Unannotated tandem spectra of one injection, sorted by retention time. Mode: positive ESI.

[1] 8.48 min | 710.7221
# m/z|intensity
88.1117|17
89.1188|2
184.0742|2
264.2651|3
551.4857|3
552.5125|17
577.5267|3
595.4971|2
595.5349|3
595.5540|2
604.6043|12
605.6020|12
622.6424|2
623.5851|2
623.6230|4
644.5939|2
675.5620|3
675.6060|4
693.5416|2
693.6003|4
693.6619|2
710.7206|100

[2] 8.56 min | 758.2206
# m/z|intensity
147.0646|2
184.0722|1
207.0294|2
221.0837|3
266.9998|1
281.0503|17
295.1018|1
326.9648|1
341.0172|8
355.0686|5
400.9865|1
415.0349|6
429.0873|10
474.9976|1
503.1041|13
758.2218|100

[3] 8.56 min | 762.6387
# m/z|intensity
184.0727|12
282.0526|2
283.0475|2
343.0194|1
506.1058|1
577.5198|35
621.6166|100
760.1909|1

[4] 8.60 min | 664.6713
# m/z|intensity
59.0635|4
264.2659|3
265.2728|3
279.2862|2
440.2000|3
495.2588|4
496.2619|7
496.2839|3
549.4880|100
551.3405|4
552.3299|8
608.3665|2
608.3938|13
628.6285|4
629.5228|4
629.5471|8
646.5610|2
646.6423|39
647.4738|4
647.5410|5
647.6575|11
664.6798|21

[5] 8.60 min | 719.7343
# m/z|intensity
88.1118|20
184.0721|4
340.2980|2
441.2947|4
463.2288|5
578.5108|5
578.5275|4
578.5436|2
603.5339|2
604.5412|62
605.5525|9
614.6130|2
618.6219|5
621.4880|8
632.6129|4
632.6401|8
651.6335|4
659.3868|6
659.6095|2
701.6938|4
702.5154|6
719.7358|100

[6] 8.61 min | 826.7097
# m/z|intensity
184.0723|1
252.2657|1
264.2674|15
278.2821|3
282.2805|1
616.6321|2
628.6421|11
630.6594|2
641.5356|1
641.5842|3
646.6440|50
664.6625|6
685.6310|1
736.6206|1
766.6240|1
767.5709|1
806.1008|1
808.7037|100
809.6929|1
826.7047|69

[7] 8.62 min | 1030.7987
# m/z|intensity
282.2785|1
339.2864|2
575.5105|3
577.5202|18
579.5425|2
603.5374|5
605.5587|3
623.5053|4
640.5786|1
651.5289|17
652.5346|2
868.7258|1
935.5750|2
945.7072|1
970.6424|1
971.4077|1
972.7653|2
995.7668|2
995.7865|2
1012.7965|1
1013.6523|2
1030.7898|100

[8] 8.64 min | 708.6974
# m/z|intensity
59.0631|7
88.1124|2
184.0711|2
430.2450|1
551.3260|1
551.4926|2
579.5322|1
593.4924|2
593.5408|12
645.6323|1
650.6461|2
655.5655|1
659.6352|1
663.4614|2
663.6490|1
673.6291|2
673.6628|3
691.4836|10
691.6573|2
691.7046|1
706.4254|1
708.6981|100

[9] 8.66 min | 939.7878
# m/z|intensity
184.0708|51
301.1398|17
304.1600|6
659.5952|11
659.6324|20
660.6206|52
661.5329|100
661.6198|29
683.5668|11
685.5641|8
879.6527|6
879.7314|6
880.4102|7
881.6515|6
881.7145|10
922.7616|6

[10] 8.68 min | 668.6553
# m/z|intensity
240.2453|1
264.2655|2
282.2802|3
300.2908|3
395.3517|1
397.3256|1
411.3481|2
551.5001|8
552.5075|4
553.5090|99
554.5102|2
601.5968|1
632.6318|2
650.6417|27
666.5176|1
668.6494|100

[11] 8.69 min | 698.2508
# m/z|intensity
59.0626|12
147.0674|9
184.0712|10
207.0337|14
221.0842|39
281.0507|18
295.1057|37
369.1233|34
369.3494|59
578.5219|19
583.5498|10
591.3776|6
600.4665|8
600.5095|33
663.5676|8
663.5948|8
663.6426|6
680.6667|12
681.2235|8
681.5080|10
681.6001|7
698.2503|100

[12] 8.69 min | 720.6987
# m/z|intensity
59.0628|5
88.1118|2
184.0705|5
313.1478|2
341.3069|2
342.3078|3
343.3081|2
418.3521|2
421.2730|2
579.5350|9
605.5463|100
606.5536|2
619.6193|2
622.4905|4
644.6532|2
660.3865|2
685.5997|6
685.6473|2
703.4691|2
703.5342|5
703.6142|10
720.6948|79

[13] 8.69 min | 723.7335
# m/z|intensity
88.1123|21
264.2717|2
369.3448|2
439.3075|3
580.3538|9
600.6103|2
607.3989|3
608.5655|7
618.5998|3
618.6230|9
625.5151|4
636.6236|4
663.4355|3
663.4612|10
688.6890|3
706.5037|63
723.7324|100

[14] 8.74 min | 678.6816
# m/z|intensity
59.0629|4
252.2683|1
264.2691|10
282.2790|1
291.2299|1
292.3003|7
310.3133|1
343.2989|1
344.3014|1
393.2411|2
417.3327|1
418.3371|4
419.3437|5
563.5224|43
580.5378|19
642.6520|3
643.5940|12
660.6665|51
661.4572|6
661.5200|4
661.6045|29
678.6781|100

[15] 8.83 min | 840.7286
# m/z|intensity
264.2673|9
282.2769|1
292.3011|1
402.3001|1
642.6536|7
654.5472|1
655.5638|100
656.5676|2
660.6660|25
672.6171|2
673.6289|3
674.6360|1
678.6710|2
763.5151|2
775.5418|2
782.5733|1
822.7121|65
823.7073|2
840.7239|49

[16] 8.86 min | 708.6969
# m/z|intensity
59.0631|33
264.2663|4
409.3318|1
603.5372|1
614.6263|1
632.6332|16
650.6454|3
706.4343|2
708.6961|100

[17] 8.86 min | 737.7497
# m/z|intensity
88.1131|40
252.2680|1
264.2687|6
282.2794|1
579.5265|1
614.6203|2
632.6344|33
650.6447|12
702.5791|1
720.5251|1
737.7494|100

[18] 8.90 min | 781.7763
# m/z|intensity
132.1374|100
184.0735|9
389.2968|4
390.3132|9
432.3605|6
476.3112|5
476.3487|5
478.3347|6
506.3524|6
599.4999|4
606.5601|6
618.4852|8
653.5320|8
699.5912|16
699.6580|7
713.5784|5
714.6664|5
721.6241|7
723.4870|6
746.6035|14
746.6384|34
779.1620|6

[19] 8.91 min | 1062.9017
# m/z|intensity
413.2642|11
672.6240|100
673.6304|1
1062.9033|61

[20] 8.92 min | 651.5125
# m/z|intensity
252.2676|3
253.2712|2
264.2678|31
265.2715|25
282.2783|6
283.2817|5
369.3938|1
603.6228|4
615.6273|17
631.6148|1
632.6346|2
633.6364|100

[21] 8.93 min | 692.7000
# m/z|intensity
59.0625|10
301.1407|6
302.1446|3
413.2663|12
414.2683|20
577.5184|100
634.6530|2
675.4946|5
675.6545|1
692.7040|92

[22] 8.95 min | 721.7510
# m/z|intensity
59.0622|2
88.1127|28
184.0740|1
266.2845|1
339.2853|2
340.2937|2
397.2756|13
421.3690|1
422.3716|3
580.5331|1
606.5545|20
616.6460|2
623.4882|1
634.6506|12
686.6224|10
704.5292|1
704.6241|2
704.6563|1
704.7021|1
721.7507|100

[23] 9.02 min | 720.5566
# m/z|intensity
184.0713|8
313.1410|2
313.2708|3
337.2707|2
341.3022|6
345.3171|2
391.2798|2
419.3492|4
421.3670|2
423.3771|3
447.3859|3
449.3976|2
579.5309|9
605.5459|100
622.4921|2
634.6573|5
652.6578|12
685.6110|22
703.5298|5
703.6270|13
703.7109|2
720.5631|82

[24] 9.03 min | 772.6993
# m/z|intensity
147.0648|15
184.0737|10
207.0301|30
208.0318|8
221.0827|100
222.0834|32
281.0487|35
282.0519|13
295.1010|70
296.1037|31
355.0682|7
369.1209|63
370.1212|50
413.2591|6
443.1382|11
517.1630|6
631.5507|14
657.5836|11
713.4450|8
755.5310|6
755.6701|24
756.2474|30

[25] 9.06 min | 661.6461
# m/z|intensity
277.2115|1
301.1446|5
345.3186|2
346.3365|6
360.3515|8
383.1566|1
383.3323|1
391.3108|2
407.3307|2
407.3441|2
419.3572|1
421.3665|1
563.4328|2
563.5435|5
619.6159|1
626.6124|100
629.5792|1
643.6531|1
643.6664|1
644.6343|1

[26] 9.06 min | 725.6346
# m/z|intensity
59.0629|95
287.2393|17
335.1296|52
362.2780|42
364.2609|23
365.2576|25
413.2629|28
542.4885|49
605.5576|62
610.5245|53
627.5356|100
638.4675|21
648.6511|28
649.6484|18
652.6516|26
652.6792|18
665.4359|17
666.4640|51
666.4990|20
674.6144|12
707.5061|19
708.4998|50

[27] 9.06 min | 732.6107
# m/z|intensity
120.9942|11
184.0725|100
264.2629|11
272.9322|5
373.2777|11
463.3126|6
551.4978|8
573.4803|11
574.5124|5
591.5411|10
599.4946|6
601.5203|14
602.5285|12
617.5305|5
617.5525|5
617.5795|5
646.6327|12
646.6564|28
664.6425|9
672.4405|14
715.5914|68
715.7197|5

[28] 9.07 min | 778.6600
# m/z|intensity
193.0169|5
221.0469|24
237.0384|4
387.2885|5
392.2859|4
461.2899|6
473.3266|26
489.3220|3
491.3431|4
579.5412|4
593.5388|3
593.5779|3
693.4338|5
701.5724|5
713.5690|4
715.4326|5
725.6106|12
731.5940|3
743.6163|100
761.6255|11
761.6599|7
761.7210|3

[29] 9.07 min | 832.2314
# m/z|intensity
184.0692|3
207.0361|1
221.0838|6
267.0054|1
281.0519|5
341.0124|5
355.0718|18
415.0251|2
429.0868|4
489.0555|2
503.0892|2
503.1150|4
577.1394|2
691.6556|25
725.3617|1
743.4456|1
745.5715|3
772.4120|7
773.5208|3
814.8014|5
815.1945|2
832.2396|100

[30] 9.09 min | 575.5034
# m/z|intensity
123.1217|1
149.0219|16
150.0255|5
205.0851|8
206.0878|5
279.1580|18
280.1629|17
296.1876|1
297.1862|1
557.5580|1
575.4998|100

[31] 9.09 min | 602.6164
# m/z|intensity
81.0670|1
95.0849|1
252.2675|37
264.2306|1
265.2431|2
266.2850|2
311.2548|1
320.2784|2
324.3241|2
525.9105|1
585.4927|3
602.6209|100

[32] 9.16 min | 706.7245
# m/z|intensity
59.0618|8
184.0725|68
185.0727|5
367.3394|4
369.3589|8
418.3359|9
591.5336|87
591.5771|9
608.4993|5
629.5253|7
629.5499|6
641.6378|5
671.4086|9
671.6160|5
671.6298|7
671.6692|12
688.6983|7
689.5164|15
689.6173|13
689.6458|18
689.7130|59
706.7153|100

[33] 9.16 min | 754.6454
# m/z|intensity
88.1114|49
362.2845|24
363.2793|16
391.3185|40
393.2890|19
394.3055|21
571.4727|35
591.5909|17
613.5417|100
631.5999|23
639.5482|46
639.5781|30
672.6206|21
694.4546|28
695.4854|23
701.6976|41
716.4418|28
718.7359|21
719.6858|15
737.4191|24
737.5345|16
737.5543|25

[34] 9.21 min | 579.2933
# m/z|intensity
301.1397|100
579.2910|15

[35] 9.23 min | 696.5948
# m/z|intensity
59.0621|1
285.2399|1
313.2729|9
339.2877|3
341.3036|1
395.3490|1
397.3669|3
423.3810|12
451.4157|1
579.5381|1
581.5381|14
637.6639|1
661.6118|35
679.6254|4
696.5969|100

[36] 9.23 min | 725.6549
# m/z|intensity
88.1121|11
335.1237|9
362.2763|9
364.2652|4
413.2676|7
454.4042|5
466.3979|3
480.4136|5
493.4251|3
508.4422|4
542.4857|4
584.5101|4
605.5450|5
627.5336|15
637.6605|3
638.6786|6
665.6456|5
666.4841|6
690.6326|10
707.6534|10
708.4977|5
725.6588|100

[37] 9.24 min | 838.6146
# m/z|intensity
184.0738|1
419.2428|6
498.3093|1
521.2481|1
547.4850|1
549.4899|3
551.5046|4
564.4636|1
565.4778|3
577.5180|2
652.5387|1
653.5494|53
680.6001|1
680.6231|1
761.5057|10
773.5482|6
778.5892|55
779.6031|2
791.5492|6
821.7186|2
835.9303|1
838.6077|100

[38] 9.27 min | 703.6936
# m/z|intensity
184.0727|100
255.2076|3
605.5522|33
640.6196|10
642.6614|4
643.6662|8
643.6933|14
685.5156|4
685.5557|10
685.6246|3
685.6598|16
700.6577|18

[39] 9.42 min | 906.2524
# m/z|intensity
147.0652|1
207.0303|1
221.0834|3
266.9964|1
281.0502|3
295.1005|1
341.0165|4
355.0699|10
400.9869|1
415.0351|1
429.0892|15
489.0574|1
503.1108|2
577.1192|1
819.5266|1
871.7630|1
889.2225|1
889.7861|1
906.2593|100

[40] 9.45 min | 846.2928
# m/z|intensity
184.0731|11
197.0816|6
221.0865|10
295.1010|8
369.1211|9
473.3275|7
577.5093|9
646.5224|4
661.6144|100
744.6230|8
786.6710|12
788.6197|4
796.6343|40
810.4260|4
811.8027|4
812.6423|16
817.5933|7
817.6202|10
828.7212|6
829.2964|5
829.5079|5
846.2947|47

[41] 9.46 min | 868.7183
# m/z|intensity
74.0973|6
88.1121|1
425.3341|1
523.4417|1
549.4858|4
550.4880|1
551.5024|9
565.2350|1
577.5176|13
578.5166|1
578.5355|1
579.5332|5
595.5292|2
683.5938|25
803.5034|1
808.4777|1
833.7608|4
850.7192|1
851.7360|1
851.7718|5
868.7134|100

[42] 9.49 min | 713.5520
# m/z|intensity
163.1444|1
197.0785|14
411.3534|10
412.3508|10
439.3736|13
440.3859|17
457.1752|2
457.2200|3
461.4386|2
467.4164|2
468.4101|7
495.4441|5
496.4406|8
523.4820|2
524.4775|5
551.5113|3
552.5026|7
579.5162|3
580.5326|15
608.5775|2
695.5598|4
713.5433|100

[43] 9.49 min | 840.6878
# m/z|intensity
197.0784|1
203.1766|2
389.3005|1
521.4662|1
549.4911|4
551.5070|13
579.5435|1
654.5868|2
655.5624|70
656.5594|2
656.5988|1
763.4951|1
763.5162|4
775.5233|2
775.5524|2
782.5591|1
782.5796|1
793.5546|3
805.7274|4
823.5992|1
823.7367|10
840.6827|100

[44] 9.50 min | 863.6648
# m/z|intensity
69.0467|6
207.9992|2
550.5045|2
564.4618|3
577.5114|2
589.4886|4
590.4921|5
592.5022|2
678.5616|2
678.6011|1
744.6189|1
762.5693|3
776.5425|3
786.6617|2
803.4796|2
828.6985|1
831.6490|1
845.7076|1
846.5195|2
846.7257|4
846.7516|3
863.6691|100

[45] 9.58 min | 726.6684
# m/z|intensity
313.2722|2
314.2787|3
425.3813|3
426.4026|2
427.4067|2
439.3790|3
452.4180|3
453.3954|16
467.4096|14
481.4242|17
495.4401|6
509.4564|12
523.4711|4
537.4870|6
565.5201|2
611.5419|5
628.5337|3
685.4374|2
691.6519|24
709.5144|3
709.6611|3
726.6639|100

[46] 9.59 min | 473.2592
# m/z|intensity
59.0619|9
88.1125|6
102.1264|2
132.1362|4
161.0941|2
195.0417|1
195.0654|2
301.1306|3
301.1391|3
372.3294|2
413.2642|52
414.2620|8
473.2571|100

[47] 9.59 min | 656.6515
# m/z|intensity
255.2139|3
281.0208|3
309.0437|5
313.2735|22
325.0402|2
341.3069|2
365.3268|4
369.3405|9
383.3264|10
397.3673|39
411.3452|2
439.3689|2
439.3904|4
495.4484|3
549.2824|2
552.5064|2
579.3353|2
591.3824|10
621.4298|3
621.6171|100
639.6238|54
656.6558|14

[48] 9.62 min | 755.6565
# m/z|intensity
365.1330|1
369.3593|1
483.4151|1
495.4191|1
509.4431|1
572.4808|1
614.5555|1
640.5579|1
657.5386|1
682.6555|1
696.4467|1
720.6910|1
737.6749|1
738.5563|1
755.6521|100

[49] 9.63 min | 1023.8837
# m/z|intensity
59.0621|1
184.0723|11
767.6342|1
769.6735|1
1023.8845|100

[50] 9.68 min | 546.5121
# m/z|intensity
81.0693|1
89.0606|1
123.1152|5
133.0871|1
135.0772|1
177.1115|1
191.1046|1
209.1187|1
247.1975|1
289.2480|1
291.2312|3
403.2402|2
509.9647|1
511.4101|1
529.3711|6
529.3967|1
544.8025|1
546.5101|100

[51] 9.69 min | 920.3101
# m/z|intensity
147.0640|2
207.0339|3
221.0834|13
281.0522|4
295.1030|11
369.1193|11
443.1338|1
517.1577|2
601.5205|3
603.5316|4
605.5536|2
647.5638|1
857.5054|2
860.3961|2
860.5989|2
860.7227|3
885.7882|8
885.8120|1
902.8035|2
903.2778|3
903.8105|4
920.3143|100

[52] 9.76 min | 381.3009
# m/z|intensity
60.0829|4
102.1277|100
103.0871|1
103.1311|42
149.0223|1
157.1001|1
159.1159|1
183.1155|1
185.1298|1
199.1482|1
209.1282|1
211.1469|3
213.1670|1
225.1626|1
229.1571|1
239.1768|1
279.2123|1
281.2260|2
299.2405|1
321.2597|1
363.3049|8
381.3004|65

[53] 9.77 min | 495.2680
# m/z|intensity
102.1277|4
103.1303|1
301.1398|4
413.2672|100
477.2264|8
477.3919|1
495.2718|34

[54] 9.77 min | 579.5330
# m/z|intensity
301.1406|100
302.1460|1
579.5339|25

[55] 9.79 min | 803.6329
# m/z|intensity
301.1394|1
413.2657|100
414.2758|1
743.4597|8
743.6153|3
785.6682|2
803.6311|77

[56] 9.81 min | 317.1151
# m/z|intensity
88.1136|4
89.1154|1
98.9769|2
102.1259|1
128.9487|1
154.9339|1
186.9983|1
189.1148|1
210.9955|2
233.0604|1
234.1174|3
256.9636|14
257.2630|2
257.9714|1
258.2595|3
261.1122|1
299.1597|4
299.1908|1
299.2238|2
300.1596|1
300.2733|1
317.1152|100

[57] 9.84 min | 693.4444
# m/z|intensity
239.2362|1
301.1383|2
302.1445|2
303.1448|1
383.3316|2
413.2699|3
414.2672|7
415.2747|7
423.3863|1
437.1988|7
451.3994|1
451.4179|1
576.6811|1
577.5258|2
578.5203|47
675.6708|2
676.5052|3
676.6896|2
676.7193|1
693.4421|100

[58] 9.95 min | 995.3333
# m/z|intensity
147.0635|2
221.0815|10
222.0847|2
295.1068|7
296.1076|6
369.1258|6
370.1222|5
649.4958|2
649.5160|3
650.5060|3
650.5378|5
717.5963|2
875.5848|2
887.6524|2
933.3894|1
935.0934|1
935.4366|7
935.5251|1
935.5812|3
935.6330|5
960.8428|7
995.3361|100

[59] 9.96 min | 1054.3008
# m/z|intensity
184.0716|2
207.0297|1
221.0821|3
281.0504|5
295.1033|1
341.0146|2
355.0684|11
369.1192|1
415.0369|1
429.0878|6
503.1089|6
577.1252|2
994.3874|1
994.6369|1
1037.2742|2
1054.2990|100

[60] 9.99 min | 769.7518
# m/z|intensity
211.2048|1
468.4152|1
495.4393|43
496.4432|78
509.4571|6
510.4585|12
523.4707|47
524.4748|100
537.4874|2
538.4894|4
551.5024|8
552.5050|22
628.5409|5
654.5545|2
696.6636|2
767.2518|1

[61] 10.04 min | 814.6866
# m/z|intensity
184.0716|6
197.0792|1
207.9964|1
341.3079|1
629.5482|18
673.5110|1
747.4609|1
751.4581|1
754.4535|1
756.5532|1
763.5019|1
771.5061|1
779.5579|1
796.6784|1
796.7198|1
796.7460|1
797.3890|1
797.6573|1
797.7588|1
814.6838|100

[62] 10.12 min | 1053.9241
# m/z|intensity
184.0728|10
221.0857|1
281.0497|1
295.1001|1
355.0718|3
429.0891|2
503.1054|1
769.6646|3
797.6934|1
994.3704|1
1002.8168|1
1053.9291|100

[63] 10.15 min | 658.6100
# m/z|intensity
159.1158|3
173.1291|1
213.1610|2
241.1910|1
255.2084|2
259.2425|1
311.0439|2
367.3356|62
385.3464|34
413.2898|1
538.5231|4
551.2830|1
560.4872|3
581.3495|1
593.3569|2
593.3903|3
623.4344|2
623.4669|1
623.5775|4
641.4297|1
641.5665|2
658.6127|100

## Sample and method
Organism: Mus musculus
Study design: Macrophages from wild type and RAGE knockout mice were left untreated or exposed to BSA control, palmitate plus oleate, or conditioned media from adipocytes treated with BSA or palmitate plus oleate. The study examines how fatty acids and genotype affect macrophage lipid levels, with 4 replicates per group.
Material: macrophages
Treatment: BSA (control)
Genotype: RAGE knockout
Method: QTOF positive mode
Title: Metabolomics Workbench ST000684 - GNPS - Effect of fatty acids on macrophage (wild type versus knockout) lipid levels
